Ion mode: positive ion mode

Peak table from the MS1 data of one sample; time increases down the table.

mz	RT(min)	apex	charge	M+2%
640.583	15.81	1.5e1	-	-
694.721	15.81	1.5e1	-	-
486.511	15.81	1.2e1	-	-
408.356	15.81	1.1e1	-	-
610.632	15.81	4.6e1	-	-
672.640	15.81	2.1e1	-	-
663.463	15.81	1.8e1	-	-
671.641	15.81	1.2e1	-	-
183.967	15.81	1.2e1	-	-
674.663	15.82	3.0e1	-	-
575.543	15.82	2.6e1	-	-
654.603	15.82	1.9e1	-	-
599.520	15.82	1.7e1	-	-
445.314	15.82	1.6e1	-	-
765.498	15.82	1.6e1	-	-
528.415	15.82	1.6e1	-	-
726.693	15.82	1.2e1	-	-
452.400	15.82	1.0e1	-	-
624.647	15.83	4.5e1	-	-
650.670	15.83	3.6e1	-	-
617.582	15.83	2.5e1	-	-
245.886	15.83	2.4e1	-	-
561.514	15.83	2.3e1	-	-
663.672	15.83	2.2e1	-	-
391.296	15.83	1.7e1	-	-
716.200	15.83	1.3e1	-	-
114.019	15.83	1.2e1	-	-
588.548	15.84	4.4e1	-	-
522.504	15.84	4.1e1	-	-
658.628	15.84	3.5e1	-	-
484.487	15.84	3.1e1	-	-
700.667	15.84	2.6e1	-	-
647.633	15.84	2.5e1	-	-
481.453	15.84	1.0e1	-	-
520.498	15.85	2.5e1	-	-
518.470	15.85	1.8e1	-	-
158.962	15.85	1.6e1	-	-
622.627	15.86	4.9e1	-	-
595.603	15.86	3.4e1	-	-
624.653	15.86	3.4e1	-	-
553.557	15.86	3.2e1	-	-
718.720	15.86	2.2e1	-	-
102.130	15.86	1.6e1	-	-
136.025	15.86	1.5e1	-	-
548.528	15.86	4.8e1	-	-
581.595	15.86	3.8e1	-	-
660.648	15.86	3.6e1	-	-
534.502	15.86	3.3e1	-	-
542.569	15.86	2.9e1	-	-
165.996	15.86	1.9e1	-	-
441.322	15.86	1.5e1	-	-
545.494	15.86	1.5e1	-	-
436.379	15.86	1.0e1	-	-
582.600	15.87	4.6e1	-	-
640.609	15.87	3.1e1	-	-
577.555	15.87	3.1e1	-	-
642.594	15.87	2.9e1	-	-
101.509	15.87	2.4e1	-	-
513.526	15.87	1.6e1	-	-
726.682	15.87	1.4e1	-	-
508.493	15.88	3.2e1	-	-
556.592	15.88	2.2e1	-	-
619.429	15.88	1.8e1	-	-
492.457	15.88	1.8e1	-	-
514.538	15.88	1.5e1	-	-
549.530	15.89	2.8e1	-	-
621.612	15.89	2.7e1	-	-
702.698	15.89	2.5e1	-	-
587.546	15.89	2.2e1	-	-
494.470	15.89	2.1e1	-	-
666.710	15.89	2.0e1	-	-
675.673	15.89	1.9e1	-	-
928.242	15.89	1.8e1	-	-
112.091	15.89	1.7e1	-	-
730.724	15.90	1.4e1	-	-
618.600	15.91	4.4e1	-	-
548.522	15.91	4.3e1	-	-
635.632	15.91	3.2e1	-	-
506.482	15.91	2.2e1	-	-
596.621	15.91	4.7e1	1	-
498.507	15.92	3.0e1	-	-
537.518	15.92	2.9e1	-	-
601.552	15.92	2.1e1	-	-
533.495	15.92	1.9e1	-	-
643.598	15.92	1.8e1	-	-
521.506	15.92	1.4e1	-	-
658.513	15.92	1.3e1	-	-
591.568	15.93	3.9e1	-	-
605.594	15.93	3.7e1	-	-
560.532	15.93	3.4e1	-	-
186.985	15.93	3.4e1	-	-
624.646	15.93	3.3e1	-	-
603.569	15.93	2.9e1	-	-
597.616	15.93	2.1e1	-	-
158.967	15.93	1.9e1	-	-
470.482	15.93	1.5e1	-	-
113.967	15.93	1.4e1	-	-
691.692	15.93	1.0e1	-	-
607.608	15.94	4.7e1	-	-
593.588	15.94	4.6e1	-	-
648.647	15.94	4.4e1	-	-
616.589	15.94	4.2e1	-	-
581.590	15.94	3.4e1	-	-
698.656	15.94	1.7e1	-	-
528.555	15.94	1.7e1	-	-
158.971	15.94	1.6e1	-	-
526.438	15.94	1.5e1	-	-
393.316	15.94	1.2e1	-	-
165.991	15.94	1.2e1	-	-
588.558	15.95	4.3e1	-	-
567.575	15.95	3.6e1	-	-
658.639	15.95	3.2e1	-	-
145.961	15.95	2.8e1	-	-
645.626	15.95	2.3e1	-	-
547.504	15.95	2.1e1	-	-
530.471	15.95	1.2e1	-	-
100.961	15.95	1.2e1	-	-
676.686	15.96	3.2e1	-	-
520.494	15.96	2.6e1	-	-
142.996	15.96	1.9e1	-	-
553.559	15.97	3.3e1	-	-
522.508	15.97	3.2e1	-	-
577.561	15.97	2.8e1	-	-
401.296	15.97	2.5e1	-	-
700.684	15.97	2.4e1	-	-
429.322	15.97	2.1e1	-	-
647.627	15.97	2.0e1	-	-
751.531	15.97	1.4e1	-	-
523.372	15.97	1.2e1	-	-
614.556	15.97	2.7e1	-	-
668.629	15.97	2.2e1	-	-
115.967	15.97	1.7e1	-	-
105.960	15.97	1.6e1	-	-
500.527	15.97	1.4e1	-	-
182.970	15.98	4.5e1	-	-
638.661	15.98	4.2e1	-	-
623.633	15.98	3.6e1	-	-
642.590	15.98	3.2e1	-	-
537.531	15.98	3.0e1	-	-
569.587	15.98	2.6e1	-	-
583.606	15.98	2.0e1	-	-
183.967	15.98	9.9e0	-	-
624.636	15.99	4.9e1	-	-
610.637	15.99	4.3e1	-	-
526.540	15.99	3.7e1	-	-
637.648	15.99	3.4e1	-	-
496.490	15.99	3.0e1	-	-
413.277	15.99	2.9e1	-	-
702.688	15.99	2.2e1	-	-
495.475	15.99	1.6e1	-	-
273.173	15.99	1.3e1	-	-
646.624	16.00	4.4e1	-	-
581.581	16.00	3.4e1	-	-
600.553	16.00	3.2e1	-	-
498.513	16.00	2.6e1	-	-
589.560	16.00	2.5e1	-	-
136.031	16.00	1.6e1	-	-
633.614	16.01	3.2e1	-	-
223.993	16.01	3.0e1	-	-
570.475	16.01	2.6e1	-	-
650.659	16.02	4.8e1	-	-
579.579	16.02	3.4e1	-	-
575.545	16.02	2.9e1	-	-
640.583	16.02	2.2e1	-	-
642.617	16.02	2.0e1	-	-
728.707	16.02	1.8e1	-	-
250.183	16.02	1.4e1	-	-
102.128	16.02	1.4e1	-	-
676.674	16.02	3.7e1	-	-
645.613	16.02	2.1e1	-	-
677.690	16.02	2.1e1	-	-
284.923	16.02	2.0e1	-	-
521.479	16.02	2.0e1	-	-
664.680	16.03	4.5e1	1	-
650.671	16.03	4.1e1	-	-
574.547	16.03	3.6e1	-	-
548.524	16.04	4.1e1	-	-
357.271	16.04	2.7e1	-	-
679.695	16.04	2.3e1	-	-
293.293	16.04	2.3e1	-	-
103.958	16.04	2.2e1	-	-
927.232	16.04	2.1e1	-	-
384.354	16.04	1.6e1	-	-
674.667	16.05	3.4e1	1	-
496.483	16.05	3.0e1	-	-
508.497	16.05	2.8e1	-	-
542.571	16.05	2.8e1	-	-
145.956	16.05	2.4e1	-	-
518.482	16.05	1.7e1	-	-
928.266	16.05	1.3e1	-	-
666.672	16.06	3.4e1	-	-
551.539	16.06	3.0e1	-	-
520.501	16.06	2.3e1	-	-
714.705	16.06	2.2e1	-	-
427.322	16.06	2.0e1	-	-
693.707	16.06	1.1e1	-	-
585.626	16.06	1.0e1	-	-
603.564	16.07	3.7e1	-	-
674.655	16.07	3.5e1	-	-
619.592	16.07	3.2e1	-	-
